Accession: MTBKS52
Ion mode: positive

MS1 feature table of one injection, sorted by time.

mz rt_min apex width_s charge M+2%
715.185 15.25 1.8e1 3 - -
542.561 15.25 1.7e1 7 - -
485.290 15.25 1.6e1 13 - -
701.675 15.25 1.0e1 5 - -
606.600 15.26 5.2e1 10 - -
577.544 15.26 2.4e1 9 - -
611.631 15.26 1.9e1 7 - -
642.588 15.26 1.8e1 5 - -
504.463 15.26 1.2e1 3 - -
145.955 15.26 5.5e1 26 - -
510.497 15.26 4.8e1 7 - -
223.989 15.26 3.8e1 15 - -
630.588 15.26 2.5e1 17 - -
140.963 15.26 2.3e1 4 - -
597.610 15.26 1.9e1 4 - -
518.471 15.26 1.6e1 5 - -
708.646 15.26 1.2e1 5 - -
590.557 15.27 4.2e1 7 - -
101.008 15.27 3.7e1 43 - -
596.599 15.27 3.6e1 5 - -
651.642 15.27 2.6e1 5 - -
167.987 15.27 2.4e1 11 - -
551.529 15.27 2.2e1 4 - -
468.441 15.27 1.9e1 7 - -
484.479 15.27 1.8e1 5 - -
113.965 15.27 1.8e1 12 - -
470.458 15.27 1.6e1 4 - -
542.213 15.27 1.5e1 7 - -
533.496 15.27 1.3e1 3 - -
552.544 15.28 4.4e1 6 - -
568.576 15.28 3.6e1 3 - -
520.485 15.28 3.2e1 9 - -
496.482 15.28 2.9e1 4 - -
565.546 15.28 2.6e1 9 - -
593.574 15.28 2.3e1 4 - -
244.889 15.28 1.5e1 7 - -
478.432 15.28 1.3e1 5 - -
618.594 15.29 3.8e1 6 - -
541.203 15.29 3.3e1 13 - -
496.474 15.29 3.2e1 5 - -
588.538 15.29 3.2e1 6 1 -
616.564 15.29 3.1e1 8 - -
453.777 15.29 3.0e1 4 - -
506.469 15.29 2.8e1 11 - -
605.571 15.29 2.1e1 4 - -
314.274 15.29 1.8e1 5 - -
338.342 15.29 1.5e1 8 - -
641.120 15.29 1.2e1 5 - -
638.639 15.30 3.2e1 4 1 -
591.545 15.30 2.5e1 8 - -
480.449 15.30 2.0e1 4 - -
188.974 15.30 1.6e1 5 - -
587.536 15.30 1.5e1 4 - -
494.381 15.30 1.4e1 5 - -
657.614 15.30 1.4e1 7 - -
495.467 15.30 1.2e1 7 - -
689.665 15.30 1.2e1 5 - -
593.273 15.31 5.6e1 3 - -
100.958 15.31 2.3e1 7 - -
674.640 15.31 2.1e1 3 - -
575.530 15.31 1.8e1 3 - -
629.574 15.31 1.6e1 5 - -
102.125 15.31 1.5e1 8 - -
718.716 15.31 1.5e1 8 - -
696.634 15.31 1.1e1 6 - -
646.626 15.31 3.3e1 8 - -
662.660 15.31 3.2e1 4 - -
559.128 15.31 2.8e1 4 - -
600.553 15.31 2.5e1 9 - -
551.523 15.31 2.4e1 3 - -
577.555 15.31 2.3e1 3 - -
124.964 15.31 1.6e1 9 - -
514.540 15.31 1.2e1 2 - -
709.131 15.31 1.0e1 7 - -
182.962 15.32 5.8e1 26 - -
644.612 15.32 3.2e1 5 - -
537.515 15.32 2.7e1 6 - -
441.304 15.32 2.6e1 2 - -
647.626 15.32 2.5e1 14 - -
680.681 15.32 2.3e1 2 - -
690.681 15.32 2.1e1 4 - -
684.632 15.32 1.8e1 8 - -
612.655 15.32 1.6e1 4 - -
102.129 15.32 1.4e1 4 - -
186.982 15.33 5.2e1 5 - -
632.612 15.33 4.2e1 14 - -
548.517 15.33 4.1e1 10 1 -
656.599 15.33 2.3e1 3 - -
528.541 15.33 2.1e1 4 - -
679.688 15.33 1.3e1 7 - -
136.024 15.33 1.2e1 5 - -
594.585 15.34 4.6e1 6 - -
512.515 15.34 3.1e1 16 - -
676.658 15.34 2.6e1 5 - -
422.345 15.34 2.0e1 8 - -
470.457 15.34 1.9e1 3 - -
492.448 15.34 1.7e1 15 - -
523.500 15.34 1.7e1 6 - -
615.563 15.34 1.2e1 6 - -
186.978 15.35 5.7e1 3 - -
592.577 15.35 5.1e1 10 - -
646.613 15.35 3.6e1 3 - -
535.495 15.35 2.2e1 14 - -
927.240 15.35 2.0e1 10 - -
102.506 15.35 1.3e1 6 - -
552.552 15.36 5.1e1 5 1 -
634.622 15.36 4.9e1 10 - -
614.569 15.36 2.7e1 5 - -
605.587 15.36 2.6e1 4 - -
565.547 15.36 2.4e1 3 - -
529.252 15.36 2.4e1 8 - -
511.503 15.36 2.0e1 11 - -
688.674 15.36 1.9e1 4 - -
113.514 15.36 1.8e1 5 - -
229.142 15.36 1.3e1 4 - -
604.573 15.37 5.1e1 12 - -
508.480 15.37 4.2e1 30 1 -
138.974 15.37 2.5e1 3 - -
561.529 15.37 2.1e1 8 - -
505.244 15.37 1.7e1 8 - -
577.549 15.37 3.2e1 6 - -
686.634 15.37 2.0e1 5 - -
535.505 15.37 2.0e1 11 - -
422.350 15.37 1.3e1 4 - -
813.195 15.37 1.2e1 6 - -
718.725 15.37 1.2e1 6 - -
170.090 15.37 1.1e1 6 - -
685.662 15.37 1.1e1 4 - -
545.485 15.37 1.0e1 5 - -
603.392 15.37 1.0e1 11 - -
526.529 15.38 4.4e1 6 - -
540.537 15.38 3.8e1 3 - -
674.652 15.38 3.1e1 6 - -
583.580 15.38 2.4e1 5 - -
498.501 15.38 2.4e1 8 - -
572.512 15.38 2.4e1 13 - -
156.990 15.38 2.2e1 13 - -
648.636 15.39 4.2e1 9 - -
596.603 15.39 3.5e1 2 1 -
602.551 15.39 3.3e1 3 1 -
589.547 15.39 3.1e1 4 - -
558.498 15.39 2.4e1 6 - -
286.902 15.39 1.9e1 11 - -
658.621 15.40 3.2e1 22 - -
638.653 15.40 2.7e1 5 - -
453.783 15.40 2.6e1 13 - -
470.469 15.40 1.5e1 4 - -
648.623 15.41 4.4e1 4 - -
482.463 15.41 2.4e1 4 - -
670.615 15.41 2.4e1 8 - -
521.480 15.41 1.9e1 13 - -
103.960 15.41 1.8e1 9 - -
182.190 15.41 1.7e1 10 - -
384.281 15.41 1.3e1 7 - -
534.498 15.42 4.6e1 17 - -
621.615 15.42 3.1e1 8 - -
419.319 15.42 1.0e1 3 - -
726.690 15.42 1.0e1 4 - -
137.963 15.42 1.0e1 6 - -
636.639 15.42 4.4e1 7 - -
588.548 15.42 3.8e1 19 - -
546.497 15.42 3.4e1 21 - -
593.570 15.42 2.6e1 7 - -
570.594 15.42 2.4e1 7 - -
570.483 15.42 1.7e1 7 - -
726.668 15.42 1.4e1 4 - -
207.022 15.42 1.2e1 7 - -
393.305 15.42 1.0e1 7 - -
554.562 15.43 5.2e1 11 - -
580.576 15.43 5.2e1 8 - -
624.631 15.43 3.4e1 5 - -
600.542 15.43 3.0e1 15 - -
496.473 15.43 2.9e1 4 - -
569.589 15.43 1.9e1 6 - -
518.459 15.43 1.7e1 4 - -
167.984 15.43 1.4e1 7 - -
639.155 15.43 1.0e1 16 - -
574.533 15.44 5.0e1 16 - -
665.657 15.44 2.7e1 7 - -
525.514 15.44 2.4e1 20 - -
666.677 15.44 2.3e1 6 - -
640.577 15.44 1.6e1 4 - -
456.451 15.44 1.4e1 6 - -
671.629 15.44 1.3e1 6 - -
149.021 15.44 1.3e1 5 - -
124.968 15.44 1.3e1 6 - -
722.711 15.44 1.0e1 5 - -
590.565 15.45 5.1e1 8 - -
664.668 15.45 4.2e1 22 - -
638.639 15.45 3.7e1 4 - -
676.669 15.45 3.4e1 4 - -
146.981 15.45 3.1e1 17 - -
565.543 15.45 2.9e1 7 - -
673.636 15.45 1.3e1 9 - -
508.485 15.46 3.4e1 5 - -
607.589 15.46 3.1e1 12 - -
471.321 15.46 2.6e1 6 - -
619.601 15.46 2.2e1 6 - -
589.555 15.46 2.1e1 4 - -
522.488 15.47 5.0e1 5 1 -
602.559 15.47 4.6e1 9 - -
635.634 15.47 3.6e1 7 - -
539.533 15.47 3.5e1 19 - -
679.667 15.47 1.8e1 5 - -
286.907 15.47 1.7e1 7 - -
545.475 15.47 1.3e1 6 - -
716.197 15.47 1.0e1 5 - -
620.604 15.47 5.4e1 17 - -
634.623 15.47 4.9e1 5 - -
534.488 15.47 3.7e1 4 - -
581.577 15.47 2.6e1 6 - -
625.632 15.47 2.4e1 6 - -
140.960 15.47 2.3e1 4 - -
527.538 15.47 1.7e1 7 - -
653.670 15.47 1.6e1 4 - -
682.636 15.47 1.3e1 4 - -
113.517 15.47 1.3e1 4 - -
531.465 15.47 1.2e1 5 - -
640.677 15.47 1.2e1 4 - -
428.297 15.47 1.0e1 3 - -
560.514 15.48 4.3e1 15 - -
588.541 15.48 3.9e1 7 - -
553.549 15.48 3.0e1 6 - -
226.954 15.48 1.3e1 4 - -
102.084 15.48 1.1e1 6 - -
142.991 15.49 3.6e1 18 - -
651.657 15.49 2.6e1 10 - -
649.647 15.49 2.2e1 8 - -
167.989 15.49 1.8e1 3 - -
645.611 15.49 1.7e1 3 - -
691.684 15.49 1.5e1 6 - -
583.603 15.50 2.0e1 4 - -
229.142 15.50 1.3e1 4 - -
559.366 15.50 1.2e1 4 - -
756.729 15.50 1.0e1 3 - -
554.551 15.51 5.3e1 8 - -
596.610 15.51 5.2e1 5 - -
676.679 15.51 3.6e1 5 1 -
619.585 15.51 3.2e1 10 - -
660.626 15.51 3.1e1 5 - -
532.487 15.51 2.6e1 8 - -
631.590 15.51 2.5e1 8 - -
441.293 15.51 2.1e1 6 - -
733.738 15.51 1.2e1 4 - -
467.275 15.51 1.1e1 4 - -
256.910 15.51 1.0e1 6 - -
188.975 15.51 9.7e0 4 - -
138.980 15.52 2.2e1 5 - -
640.566 15.52 1.8e1 3 - -
509.491 15.52 1.4e1 4 - -
745.734 15.52 1.1e1 3 - -
593.585 15.53 3.8e1 6 - -
605.583 15.53 3.3e1 8 - -
589.541 15.53 3.2e1 7 - -
508.264 15.53 3.0e1 3 - -
284.908 15.53 2.9e1 5 - -
607.599 15.53 2.8e1 4 - -
614.554 15.53 2.3e1 4 - -
661.632 15.53 2.3e1 13 - -
675.648 15.53 2.3e1 9 - -
158.966 15.53 1.7e1 11 - -
731.707 15.53 1.3e1 3 - -
624.629 15.53 4.4e1 4 - -
646.625 15.53 4.2e1 4 1 -
470.459 15.53 1.6e1 14 - -
588.550 15.54 4.3e1 6 - -
526.521 15.54 4.1e1 3 - -
115.966 15.54 3.8e1 17 - -
579.574 15.54 3.7e1 7 - -
686.646 15.54 2.6e1 11 - -
549.521 15.54 2.5e1 8 - -
603.559 15.54 2.5e1 3 - -
698.664 15.54 2.1e1 5 - -
542.562 15.54 2.0e1 7 - -
612.542 15.54 1.8e1 4 - -
468.450 15.54 1.5e1 11 - -
567.559 15.55 4.6e1 13 - -
632.612 15.55 4.2e1 9 - -
520.475 15.55 4.0e1 7 - -
577.549 15.55 2.8e1 3 - -
645.602 15.55 2.7e1 7 - -
586.533 15.55 2.7e1 4 - -
688.667 15.55 2.4e1 2 - -
523.504 15.55 2.1e1 5 - -
515.349 15.55 2.0e1 4 - -
734.748 15.55 1.4e1 5 - -
313.909 15.55 1.2e1 8 - -
137.968 15.55 1.1e1 5 - -
568.580 15.56 5.5e1 16 - -
618.585 15.56 5.3e1 8 - -
313.273 15.56 3.9e1 6 - -
546.507 15.56 2.5e1 5 - -
927.253 15.56 2.2e1 6 - -
573.513 15.56 1.9e1 7 - -
742.704 15.56 1.2e1 3 - -
648.642 15.57 4.5e1 6 - -
534.503 15.57 4.5e1 5 - -
635.622 15.57 3.2e1 2 - -
715.180 15.57 2.3e1 3 - -
572.507 15.57 2.2e1 3 - -
514.530 15.57 1.7e1 11 - -
554.558 15.58 5.1e1 8 - -
652.666 15.58 3.9e1 19 - -
551.531 15.58 3.7e1 13 - -
577.539 15.58 3.0e1 2 - -
569.571 15.58 2.3e1 8 - -
626.548 15.58 2.2e1 7 - -
718.720 15.58 2.1e1 8 - -
100.960 15.58 1.6e1 6 - -
625.538 15.58 1.2e1 3 - -
556.483 15.58 1.1e1 4 - -
548.511 15.58 4.6e1 17 - -
638.641 15.58 4.0e1 4 - -
494.462 15.58 3.1e1 8 - -
558.484 15.58 2.0e1 5 - -
508.273 15.58 1.9e1 5 - -
720.724 15.58 1.7e1 4 - -
582.583 15.59 4.7e1 10 - -
588.547 15.59 4.5e1 3 1 -
532.475 15.59 3.0e1 5 - -
642.595 15.59 3.0e1 5 - -
565.548 15.60 4.3e1 7 - -
644.610 15.60 3.4e1 8 - -
600.413 15.60 3.3e1 4 - -
413.272 15.60 2.5e1 3 - -
226.949 15.60 1.5e1 2 - -
497.482 15.60 1.4e1 8 - -
125.969 15.60 1.3e1 6 - -
627.551 15.60 1.3e1 3 - -
110.017 15.60 1.1e1 2 - -
662.651 15.61 5.1e1 22 - -
145.957 15.61 4.2e1 9 - -
541.548 15.61 3.0e1 11 - -
546.500 15.61 2.9e1 3 - -
146.982 15.61 2.5e1 4 - -
584.497 15.61 1.8e1 7 - -
407.328 15.61 1.6e1 4 - -
712.679 15.61 1.5e1 5 - -
510.495 15.62 4.9e1 20 - -
498.495 15.62 3.3e1 16 1 -
672.638 15.62 3.3e1 12 - -
617.418 15.62 3.2e1 4 - -
649.638 15.62 3.0e1 9 - -
142.992 15.62 2.9e1 6 - -
555.569 15.62 2.5e1 5 - -
643.587 15.62 1.9e1 10 - -
531.463 15.62 1.1e1 3 - -
512.518 15.63 3.5e1 7 - -
535.496 15.63 2.0e1 3 - -
562.529 15.64 5.4e1 3 - -
621.608 15.64 3.7e1 8 - -
673.644 15.64 2.4e1 4 - -
482.465 15.64 2.3e1 4 - -
661.451 15.64 2.0e1 5 - -
182.186 15.64 1.8e1 10 - -
716.187 15.64 1.2e1 2 - -
650.650 15.64 5.0e1 9 - -
182.962 15.64 4.5e1 3 - -
619.596 15.64 4.0e1 7 - -
523.505 15.64 2.4e1 3 - -
611.634 15.64 2.3e1 6 - -
495.473 15.64 1.8e1 7 - -
726.697 15.64 1.4e1 4 - -
124.084 15.64 1.3e1 5 - -
136.020 15.64 1.2e1 8 - -
186.983 15.65 4.4e1 7 - -
628.577 15.65 4.0e1 14 1 -
593.580 15.65 3.5e1 3 - -
635.621 15.65 3.2e1 3 - -
215.122 15.65 1.6e1 4 - -
110.016 15.65 1.3e1 5 - -
604.568 15.66 5.6e1 4 - -
526.526 15.66 4.5e1 6 - -
591.573 15.66 3.4e1 8 - -
702.686 15.66 3.2e1 4 - -
586.531 15.66 2.9e1 8 - -
680.682 15.66 2.6e1 4 - -
549.510 15.66 2.6e1 6 - -
670.627 15.66 2.3e1 6 - -
518.469 15.66 2.2e1 3 - -
716.699 15.66 2.1e1 10 - -
542.560 15.66 2.1e1 5 - -
652.651 15.67 3.9e1 4 - -
647.631 15.67 3.3e1 9 - -
603.559 15.67 3.0e1 5 - -
587.527 15.67 2.5e1 4 - -
471.329 15.67 1.9e1 6 - -
570.493 15.67 1.7e1 4 - -
301.139 15.67 1.5e1 5 - -
559.376 15.67 1.3e1 6 - -
664.663 15.68 5.3e1 18 - -
633.611 15.68 3.0e1 4 - -
700.666 15.68 2.6e1 6 - -
684.644 15.68 2.3e1 5 - -
698.653 15.68 2.2e1 8 - -
407.335 15.68 1.6e1 4 - -
618.416 15.68 1.2e1 2 - -
624.642 15.69 5.0e1 4 - -
338.338 15.69 4.7e1 12 - -
567.559 15.69 3.6e1 8 - -
